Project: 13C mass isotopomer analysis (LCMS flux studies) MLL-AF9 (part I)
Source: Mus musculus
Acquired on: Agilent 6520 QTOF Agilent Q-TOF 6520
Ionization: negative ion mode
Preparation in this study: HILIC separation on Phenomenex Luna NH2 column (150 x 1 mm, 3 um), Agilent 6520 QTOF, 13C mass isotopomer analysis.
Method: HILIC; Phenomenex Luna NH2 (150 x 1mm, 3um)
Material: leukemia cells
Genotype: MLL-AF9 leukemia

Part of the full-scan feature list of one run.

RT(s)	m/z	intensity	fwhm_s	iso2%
978	132.898	1.3e3	12	-
979	175.946	2.6e3	24	-
979	138.923	1.6e3	18	-
979	332.900	1.5e3	12	-
979	235.180	1.4e3	28	-
979	412.879	1.3e3	16	-
979	494.785	1.3e3	4	-
980	232.912	5.2e3	11	-
980	135.894	2.2e3	15	-
980	414.843	1.3e3	14	-
981	190.017	1.3e3	13	-
982	234.007	2.4e3	10	-
983	832.562	2.7e3	10	-
984	991.089	4.9e3	9	-
984	832.070	3.2e3	8	-
984	825.739	3.0e3	6	-
984	996.283	1.8e3	8	-
984	216.997	1.4e3	13	-
984	999.276	1.3e3	10	-
985	825.907	5.4e3	8	-
985	995.887	1.9e3	9	-
985	831.896	1.7e3	9	-
985	826.909	1.6e3	7	-
985	707.919	1.4e3	8	-
986	995.685	1.7e3	10	-
987	205.034	2.9e3	16	-
987	313.896	1.3e3	7	-
989	374.153	2.1e3	10	-
990	243.060	4.0e3	7	-
990	346.119	2.8e3	10	-
990	304.075	1.7e3	5	-
991	154.940	5.6e3	28	-
991	360.139	4.3e3	11	-
991	243.063	4.1e3	11	-
991	361.134	1.7e3	12	-
991	282.029	1.6e3	12	-
991	185.055	1.5e3	10	-
991	146.043	1.3e3	15	-
992	136.889	3.9e3	13	-
993	458.059	5.0e3	8	-
993	330.911	3.7e3	8	-
993	113.034	3.1e3	9	-
993	679.151	2.6e3	8	-
993	207.066	2.0e3	11	-
993	759.106	1.7e3	8	-
993	269.037	1.5e3	8	-
993	390.039	1.3e3	8	-
993	781.090	1.3e3	9	-
994	132.029	4.6e3	13	-
994	131.044	1.4e3	9	-
995	136.930	2.2e3	23	-
995	115.003	1.3e3	11	-
996	503.268	1.4e3	20	-
997	440.025	3.7e3	9	28
997	168.036	2.3e3	9	-
997	482.007	2.0e3	9	-
997	236.908	1.3e3	9	-
998	420.007	2.9e3	8	-
998	155.045	2.6e3	6	-
998	384.033	2.0e3	10	-
998	346.064	2.0e3	6	-
999	307.077	4.6e3	15	-
999	246.061	2.3e3	7	-
999	422.010	1.8e3	9	-
999	635.248	1.8e3	87	-
999	435.980	1.5e3	9	-
999	233.923	1.3e3	20	-
1000	262.057	4.5e3	5	-
1000	286.911	1.6e3	25	-
1000	259.125	1.5e3	7	-
1001	781.326	2.8e3	9	-
1001	319.077	2.5e3	9	-
1001	244.046	1.4e3	8	-
1003	374.975	2.7e3	13	-
1003	371.974	1.7e3	14	-
1004	412.082	2.5e3	12	-
1004	346.056	1.8e3	18	-
1005	87.009	4.8e3	11	-
1005	114.018	1.5e3	9	-
1005	86.032	1.4e3	8	-
1006	85.030	4.4e3	10	-
1006	425.091	3.7e3	10	27
1006	154.997	2.5e3	10	-
1006	143.107	1.9e3	258	-
1007	413.083	3.0e3	10	-
1008	299.004	2.6e3	11	-
1008	410.083	2.4e3	12	-
1008	67.020	1.3e3	10	-
1009	351.053	3.9e3	10	-
1009	384.995	1.6e3	9	-
1009	445.013	1.5e3	11	39
1009	369.025	1.2e3	12	-
1010	350.050	3.7e3	10	-
1010	353.003	1.4e3	12	-
1010	129.088	1.3e3	13	-
1011	425.016	1.6e3	6	38
1012	685.198	1.6e3	11	-
1013	206.033	2.7e3	8	-
1013	230.013	2.5e3	8	-
1013	404.131	1.7e3	9	-
